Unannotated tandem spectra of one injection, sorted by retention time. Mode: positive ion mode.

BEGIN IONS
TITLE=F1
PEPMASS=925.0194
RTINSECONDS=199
250.910 69
259.932 62
321.936 44
339.941 54
360.936 63
433.947 74
469.972 44
501.078 47
545.951 52
565.961 152
603.737 55
677.697 46
677.969 170
790.001 143
790.990 71
922.010 999
923.010 566
923.103 58
END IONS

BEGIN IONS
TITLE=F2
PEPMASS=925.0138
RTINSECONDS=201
229.919 47
341.935 41
453.934 42
545.961 55
563.943 46
565.961 60
566.946 35
657.973 66
677.973 144
678.970 46
769.999 40
789.994 173
791.036 50
920.566 41
921.658 44
922.008 999
923.017 258
925.016 35
END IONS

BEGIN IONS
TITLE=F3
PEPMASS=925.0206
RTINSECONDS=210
129.005 49
175.984 81
250.911 60
321.931 61
341.931 46
411.947 49
453.950 48
545.950 52
565.962 89
587.876 45
677.954 110
677.975 93
678.985 56
789.994 244
791.006 67
922.008 999
923.013 410
923.126 58
END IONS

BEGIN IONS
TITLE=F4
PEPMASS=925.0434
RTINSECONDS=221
149.942 31
213.752 32
247.929 34
321.946 30
438.002 36
515.969 40
545.955 45
565.961 70
657.983 32
677.977 164
679.000 65
789.984 165
790.107 46
791.002 76
921.659 37
922.008 999
922.457 33
923.013 322
END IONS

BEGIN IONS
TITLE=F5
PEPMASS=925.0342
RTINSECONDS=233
175.989 39
256.966 30
321.928 68
413.937 44
453.938 37
545.943 31
546.957 32
565.962 46
657.981 36
677.983 86
789.990 117
922.009 999
923.011 283
END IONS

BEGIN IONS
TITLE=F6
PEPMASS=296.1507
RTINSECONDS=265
97.989 124
106.072 216
106.866 137
107.072 199
129.057 137
150.054 350
151.062 199
152.028 175
164.070 515
166.050 446
166.083 999
167.088 172
182.074 141
193.013 141
196.094 879
206.085 134
266.134 295
296.148 354
END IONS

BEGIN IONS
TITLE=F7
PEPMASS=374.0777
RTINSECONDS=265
108.053 90
135.045 347
145.030 97
152.986 148
163.039 999
170.993 145
173.023 104
176.983 90
189.016 98
215.047 121
218.990 205
231.013 117
237.012 145
273.032 219
337.059 85
341.064 102
359.072 119
363.050 88
END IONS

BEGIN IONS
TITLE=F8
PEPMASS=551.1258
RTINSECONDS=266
124.997 116
145.031 167
155.846 116
159.012 122
159.884 100
163.039 999
164.044 171
213.008 153
237.005 124
257.033 108
305.041 108
307.064 118
317.056 157
387.065 118
405.078 126
411.064 177
429.073 130
549.191 102
END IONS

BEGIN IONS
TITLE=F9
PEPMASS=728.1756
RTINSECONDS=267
145.032 39
163.039 256
197.038 51
215.056 92
355.099 37
359.072 52
371.172 37
373.173 34
374.070 51
377.084 999
378.088 127
393.043 35
585.121 65
END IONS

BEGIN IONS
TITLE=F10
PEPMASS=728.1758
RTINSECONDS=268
97.934 129
139.044 115
163.039 183
164.043 120
179.030 103
242.137 110
302.059 113
355.107 139
367.783 120
371.183 118
376.031 108
377.084 999
378.091 179
416.273 139
418.004 125
447.074 108
556.561 146
567.072 120
END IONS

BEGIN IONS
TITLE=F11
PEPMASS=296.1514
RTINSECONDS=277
117.031 102
137.055 106
138.058 155
149.110 102
151.063 148
164.068 925
164.091 100
165.078 414
166.049 320
166.085 785
167.046 110
169.044 106
182.080 182
195.936 100
196.096 999
223.093 163
261.082 108
296.149 340
END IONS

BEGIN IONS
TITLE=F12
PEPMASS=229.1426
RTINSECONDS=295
104.060 154
107.046 99
109.052 99
128.061 110
128.937 115
130.060 180
134.942 108
139.050 123
140.049 104
149.056 102
152.053 240
154.065 765
155.065 162
164.053 108
180.069 350
181.075 999
199.086 342
200.092 190
END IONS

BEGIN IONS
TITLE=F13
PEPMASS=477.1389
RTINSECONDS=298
135.042 47
153.048 94
158.070 54
163.041 286
222.983 46
255.015 51
259.098 46
263.096 58
297.106 50
315.036 49
345.038 72
347.070 137
348.078 75
363.041 91
381.092 50
447.921 58
460.014 56
477.133 999
END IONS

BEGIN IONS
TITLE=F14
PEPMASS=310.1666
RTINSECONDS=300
104.054 52
107.064 55
134.065 126
135.044 58
151.064 140
163.037 53
164.070 342
165.076 252
166.050 267
166.085 665
167.088 80
177.044 55
196.097 999
197.098 203
222.075 63
223.117 59
280.157 55
310.164 243
END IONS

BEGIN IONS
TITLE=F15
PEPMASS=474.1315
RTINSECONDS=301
135.044 158
145.030 91
163.038 999
164.039 81
170.995 109
184.031 64
201.008 138
203.027 94
218.996 90
255.022 98
265.046 66
273.023 93
345.036 80
347.073 138
349.062 73
363.038 119
381.111 73
453.434 67
END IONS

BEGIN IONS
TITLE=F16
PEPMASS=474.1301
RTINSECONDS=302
135.045 133
140.990 58
145.030 121
145.148 64
146.863 68
159.002 58
163.040 999
164.044 207
237.001 75
252.908 61
273.021 90
304.764 59
314.065 64
325.037 67
345.030 132
347.069 134
381.051 85
463.102 61
END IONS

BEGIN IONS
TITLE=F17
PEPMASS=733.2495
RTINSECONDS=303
149.952 130
223.070 121
258.090 121
289.053 161
315.129 126
347.076 184
360.104 121
377.112 186
378.102 123
391.124 265
392.122 161
409.141 424
477.136 999
478.146 245
479.151 161
490.072 116
529.273 119
571.186 193
END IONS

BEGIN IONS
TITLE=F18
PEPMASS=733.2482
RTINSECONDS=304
147.049 85
163.041 132
289.066 122
302.007 92
342.002 85
342.083 86
347.074 104
359.101 113
378.114 85
383.185 88
391.130 240
392.134 86
409.136 190
477.135 999
478.141 127
479.135 92
513.174 104
715.280 95
END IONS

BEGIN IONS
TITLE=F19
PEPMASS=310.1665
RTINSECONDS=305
107.051 125
120.972 107
134.063 111
136.084 117
139.061 115
151.043 127
151.063 252
164.071 810
165.080 435
166.050 451
166.085 864
167.054 111
167.090 187
169.038 173
196.097 999
224.095 109
280.147 207
310.164 951
END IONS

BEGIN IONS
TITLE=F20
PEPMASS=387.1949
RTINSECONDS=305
126.877 149
139.040 208
144.081 999
145.087 263
168.083 134
170.100 146
183.102 144
185.081 129
210.124 242
220.119 139
232.104 127
237.137 129
251.158 122
267.150 115
278.132 125
333.226 117
351.181 132
367.153 125
END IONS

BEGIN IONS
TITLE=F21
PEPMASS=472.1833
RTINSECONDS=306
101.927 74
135.048 80
139.040 74
145.029 87
163.039 999
164.039 202
165.055 80
180.079 75
225.066 93
255.018 105
273.090 74
292.105 74
313.099 75
331.061 86
347.060 80
349.054 102
363.046 125
381.050 121
END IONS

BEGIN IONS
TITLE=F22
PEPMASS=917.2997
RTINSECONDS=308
144.082 186
205.044 491
258.980 180
263.115 999
285.097 475
381.049 228
419.158 357
431.122 215
441.156 235
453.941 315
454.928 235
463.145 800
464.146 193
545.971 238
565.976 331
677.967 370
789.986 996
902.355 199
END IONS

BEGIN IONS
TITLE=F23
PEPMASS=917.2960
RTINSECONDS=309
123.084 181
163.040 184
177.057 168
240.122 178
263.121 362
307.110 226
309.994 168
328.087 197
363.152 175
419.156 362
435.465 175
453.957 275
463.148 892
478.144 249
565.961 271
629.854 204
677.973 579
789.991 999
END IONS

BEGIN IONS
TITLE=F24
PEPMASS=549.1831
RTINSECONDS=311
95.051 207
97.030 295
99.042 223
103.040 349
123.045 283
127.038 851
139.098 137
145.051 578
147.041 130
151.039 700
163.060 128
165.056 999
166.060 158
193.050 223
199.048 126
263.028 133
271.084 149
288.987 142
END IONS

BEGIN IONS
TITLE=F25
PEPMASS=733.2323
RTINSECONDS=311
163.038 695
165.055 218
289.062 493
289.089 249
307.079 216
308.077 206
341.086 160
359.102 381
363.139 238
373.123 165
377.111 459
378.116 295
391.127 793
392.130 222
409.140 999
410.141 278
477.137 331
733.229 199
END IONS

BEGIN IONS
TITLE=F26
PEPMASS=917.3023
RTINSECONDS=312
205.048 407
233.060 188
263.120 402
285.109 198
289.096 185
299.078 185
333.080 251
351.079 153
399.099 182
453.948 156
463.146 999
464.154 436
467.134 172
542.671 148
565.964 328
677.971 365
789.989 656
791.004 153
END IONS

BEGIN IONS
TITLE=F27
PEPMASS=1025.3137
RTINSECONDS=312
339.103 55
341.084 67
359.101 143
363.141 53
373.115 73
377.114 332
378.116 120
391.127 502
392.131 115
399.117 102
409.140 901
410.144 202
411.140 93
477.136 58
571.186 999
572.190 325
573.182 87
575.227 52
END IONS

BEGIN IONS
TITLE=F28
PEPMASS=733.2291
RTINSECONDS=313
163.038 809
164.044 150
165.055 250
289.065 175
289.097 192
321.087 142
331.107 117
359.102 383
360.104 147
363.134 191
373.113 124
377.112 547
378.119 115
391.129 999
392.130 209
409.138 946
410.139 200
477.143 184
END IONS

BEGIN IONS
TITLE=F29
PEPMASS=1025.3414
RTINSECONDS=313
165.053 63
227.082 67
289.058 45
307.070 58
339.097 55
359.100 182
363.132 40
377.112 504
378.116 191
391.128 598
392.129 148
399.127 40
409.139 907
410.144 312
411.145 38
571.190 999
572.196 332
573.192 87
END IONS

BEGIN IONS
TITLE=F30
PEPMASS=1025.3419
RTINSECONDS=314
165.053 82
307.078 85
339.098 69
359.103 247
360.100 50
377.114 416
378.117 130
391.129 525
392.129 109
399.127 52
409.139 999
410.144 264
477.139 109
509.164 51
553.182 62
571.186 863
572.188 318
573.195 87
END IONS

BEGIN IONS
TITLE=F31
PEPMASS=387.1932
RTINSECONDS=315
117.072 134
130.066 80
139.041 151
143.073 88
144.081 999
145.088 138
158.097 101
168.087 90
184.076 101
210.091 129
222.130 109
236.110 84
262.116 151
280.126 81
320.124 83
340.158 106
352.150 99
369.181 144
END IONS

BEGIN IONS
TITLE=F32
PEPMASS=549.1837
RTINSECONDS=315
97.027 105
99.045 179
103.040 670
109.028 113
119.048 155
123.045 200
127.039 834
145.052 331
146.056 107
151.039 999
152.041 191
165.054 995
166.061 142
167.058 106
187.058 142
193.051 230
207.062 114
271.080 171
END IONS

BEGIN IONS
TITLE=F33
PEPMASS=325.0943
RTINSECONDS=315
98.976 79
117.034 185
118.034 64
122.037 62
135.044 201
145.031 275
163.040 999
164.044 106
164.075 65
165.057 97
176.039 72
193.038 65
196.086 66
211.075 65
250.905 70
273.027 71
289.065 114
289.095 77
END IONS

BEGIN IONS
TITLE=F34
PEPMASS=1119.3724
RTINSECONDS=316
165.057 45
227.081 60
313.089 51
330.673 35
339.090 54
341.118 35
359.102 128
360.094 40
377.113 211
391.129 319
392.133 78
409.138 508
410.143 167
411.146 43
540.164 62
571.192 999
572.197 224
573.199 74
END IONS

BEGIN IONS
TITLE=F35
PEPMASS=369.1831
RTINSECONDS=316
121.070 138
144.083 284
156.078 114
168.085 286
170.098 326
180.065 220
194.099 127
195.090 159
209.104 188
221.114 178
223.123 999
249.135 146
251.157 224
254.115 193
267.148 184
301.174 125
351.168 267
352.167 197
END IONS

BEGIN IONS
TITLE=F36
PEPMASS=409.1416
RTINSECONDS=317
180.071 226
181.075 331
182.082 353
233.106 379
245.108 341
261.098 433
263.084 183
275.117 222
285.104 412
289.060 258
289.096 782
290.100 380
313.098 219
363.134 530
381.141 777
382.147 336
391.127 999
392.129 236
END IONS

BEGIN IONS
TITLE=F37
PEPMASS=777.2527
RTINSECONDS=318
109.065 129
165.056 269
175.040 172
207.065 641
208.068 124
211.092 126
313.106 294
321.078 129
359.103 229
377.110 333
378.115 174
391.128 510
392.127 262
409.138 999
410.141 136
571.166 166
571.201 149
777.253 158
END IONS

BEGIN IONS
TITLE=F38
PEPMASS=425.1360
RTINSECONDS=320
180.071 325
181.077 478
205.072 354
257.102 328
261.065 360
262.078 277
263.079 283
289.065 572
290.063 252
301.096 388
321.100 255
331.105 376
359.106 311
363.128 317
379.132 495
391.127 464
397.138 999
407.125 269
END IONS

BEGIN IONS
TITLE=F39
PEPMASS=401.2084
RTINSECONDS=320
117.067 149
129.072 126
144.080 999
145.081 164
156.079 156
169.111 171
170.094 120
194.103 149
197.106 103
199.094 164
209.116 125
212.134 108
220.113 128
223.127 218
224.110 115
280.139 133
308.131 135
353.154 107
END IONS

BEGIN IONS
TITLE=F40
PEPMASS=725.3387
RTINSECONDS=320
182.080 114
183.086 173
184.077 90
193.074 116
252.111 107
253.118 384
254.116 106
279.094 88
280.082 184
297.109 999
298.110 130
345.005 99
359.090 88
387.126 88
393.224 100
412.178 88
510.190 90
572.574 113
END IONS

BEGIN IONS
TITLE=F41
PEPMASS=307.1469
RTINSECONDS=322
104.060 132
108.080 99
115.046 106
117.071 189
118.084 154
127.053 109
128.984 104
142.067 94
143.072 215
144.082 999
145.087 203
155.059 120
164.072 123
175.027 104
183.080 118
204.110 135
296.917 94
305.118 102
END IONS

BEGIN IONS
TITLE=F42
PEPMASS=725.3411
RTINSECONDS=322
130.054 68
165.057 63
167.060 74
180.910 64
182.084 406
183.089 90
200.974 66
208.100 95
236.084 64
253.118 139
279.098 109
280.083 157
281.087 92
297.061 63
297.107 999
298.113 230
476.040 63
725.336 99
END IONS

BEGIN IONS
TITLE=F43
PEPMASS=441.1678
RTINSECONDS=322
109.065 97
165.055 999
166.057 131
180.069 97
181.075 151
233.071 139
233.111 140
251.083 95
257.104 126
261.064 168
261.104 129
289.061 333
289.097 190
303.113 99
313.090 190
321.087 146
391.118 95
413.174 133
END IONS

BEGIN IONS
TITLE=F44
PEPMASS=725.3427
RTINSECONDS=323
138.058 40
140.015 44
182.079 280
183.084 65
208.070 36
240.125 40
252.102 52
253.118 282
254.127 54
279.103 56
280.085 171
284.055 40
297.108 999
298.110 117
325.130 96
392.088 42
410.119 38
725.337 63
END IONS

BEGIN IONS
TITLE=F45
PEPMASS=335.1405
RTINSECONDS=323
143.075 162
164.070 149
171.980 151
205.078 162
217.065 213
232.095 170
245.106 165
246.146 154
247.123 149
249.728 170
259.131 242
260.088 290
261.106 369
275.120 282
293.126 242
301.093 191
303.109 999
304.128 279
END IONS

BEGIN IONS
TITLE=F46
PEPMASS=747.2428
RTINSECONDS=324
145.029 401
165.056 251
177.055 999
289.061 182
290.066 121
321.090 183
339.102 111
359.101 517
363.133 233
373.114 116
377.113 488
378.116 256
391.128 798
392.131 220
409.137 801
410.142 353
571.190 123
747.242 119
END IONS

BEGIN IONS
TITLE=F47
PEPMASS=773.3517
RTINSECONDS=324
120.943 134
141.055 569
145.072 113
156.074 103
161.820 115
170.080 95
172.085 99
173.016 99
179.077 97
208.098 103
211.062 109
211.096 999
212.097 159
238.961 111
263.115 113
340.142 118
355.028 103
613.631 99
END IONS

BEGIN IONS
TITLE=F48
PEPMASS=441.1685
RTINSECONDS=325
165.055 999
233.071 114
233.107 164
257.104 178
285.103 162
289.061 181
289.096 171
308.132 115
313.097 238
321.086 193
363.132 188
373.116 109
381.144 135
395.159 157
405.150 132
413.170 776
414.174 161
441.167 195
END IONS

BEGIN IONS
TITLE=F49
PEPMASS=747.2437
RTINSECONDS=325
145.029 231
165.055 197
177.055 999
289.057 167
307.065 98
321.088 115
331.106 122
341.090 104
359.102 285
363.133 104
377.112 449
378.115 145
391.129 704
392.133 226
409.139 925
410.142 256
571.185 133
747.235 118
END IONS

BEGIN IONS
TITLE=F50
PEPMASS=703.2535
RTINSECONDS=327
144.082 252
156.080 125
157.093 135
158.102 115
171.100 236
242.113 129
263.135 159
290.140 178
317.128 244
333.163 214
349.157 176
386.132 153
465.177 119
529.187 408
530.198 151
560.170 117
700.217 135
703.248 999
END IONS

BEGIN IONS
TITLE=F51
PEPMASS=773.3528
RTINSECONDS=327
109.063 65
111.046 65
140.036 62
141.056 369
154.846 68
161.062 62
174.945 62
179.073 103
190.233 62
191.146 71
198.112 69
211.097 999
212.102 65
307.138 68
315.128 65
350.152 70
415.226 64
770.245 77
END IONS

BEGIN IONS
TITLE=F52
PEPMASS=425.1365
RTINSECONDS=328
180.067 349
181.073 498
226.074 333
233.073 547
235.085 337
255.091 309
273.097 364
276.090 344
277.097 439
289.060 719
290.065 322
292.099 331
305.092 304
347.104 415
375.100 999
379.130 454
397.144 981
407.121 370
END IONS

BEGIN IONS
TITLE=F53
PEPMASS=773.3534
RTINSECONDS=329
95.051 106
99.894 103
131.054 85
141.055 999
145.055 134
179.065 138
180.099 91
211.096 874
212.101 127
242.100 92
264.169 119
329.130 85
333.066 87
336.139 89
373.142 85
431.123 157
461.087 105
609.458 89
END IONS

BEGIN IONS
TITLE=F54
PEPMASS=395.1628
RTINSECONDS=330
139.042 105
182.081 155
184.118 109
219.091 130
232.103 145
235.091 163
246.108 182
247.122 879
248.129 733
249.127 199
252.088 111
275.116 186
276.962 111
277.134 128
307.149 421
313.142 109
335.142 999
336.142 243
END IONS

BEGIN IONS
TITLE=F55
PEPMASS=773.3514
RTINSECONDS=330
103.888 82
115.054 86
123.040 85
140.110 86
140.998 83
141.057 400
141.094 76
142.058 103
151.038 109
179.070 145
211.099 999
212.100 116
240.123 79
373.146 82
384.125 86
402.202 90
477.131 83
773.350 249
END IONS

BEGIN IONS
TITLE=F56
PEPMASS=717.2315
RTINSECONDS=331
147.045 946
148.050 276
165.055 478
289.061 162
289.095 123
307.071 121
313.096 175
321.086 155
339.102 119
359.102 356
360.111 135
363.136 264
377.114 396
378.116 181
391.127 999
392.134 268
409.138 687
410.140 234
END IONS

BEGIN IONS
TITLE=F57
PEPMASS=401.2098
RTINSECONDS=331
117.077 97
128.887 97
139.036 146
144.081 999
156.081 105
191.066 94
194.099 161
208.102 103
218.095 105
223.127 135
239.091 181
254.122 91
265.094 100
267.111 90
308.122 93
340.160 117
352.151 125
383.195 138
END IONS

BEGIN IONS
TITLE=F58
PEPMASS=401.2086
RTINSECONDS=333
95.053 111
139.039 145
144.081 999
145.086 97
182.095 136
183.066 222
186.097 100
191.074 110
199.087 109
213.104 100
223.121 126
248.113 119
282.140 126
308.132 120
340.149 130
352.163 188
369.179 101
370.187 113
END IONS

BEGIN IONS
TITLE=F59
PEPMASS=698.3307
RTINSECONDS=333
144.086 72
208.096 149
209.095 76
232.092 45
240.082 132
260.141 68
270.097 999
271.097 181
293.109 78
298.139 46
333.133 46
334.059 43
352.334 46
375.151 54
495.228 43
554.788 43
655.219 51
698.337 59
END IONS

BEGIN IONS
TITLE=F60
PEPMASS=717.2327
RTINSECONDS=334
119.050 142
147.044 907
165.055 257
209.071 148
289.060 197
289.094 199
290.067 107
321.087 115
331.110 172
359.103 340
363.133 311
373.120 149
377.111 369
378.119 121
391.129 999
392.132 262
409.139 598
410.143 222
END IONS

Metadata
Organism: Psychotria acuminata
Mass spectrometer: impact
Preparation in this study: Plant extracts analysed at 10x, 20x or 100x dilution by LC-MS/MS on a Bruker impact QTOF.
Dose: 100x dilution
Material: plant extract
Study: Psychotria Plant Extracts
MassIVE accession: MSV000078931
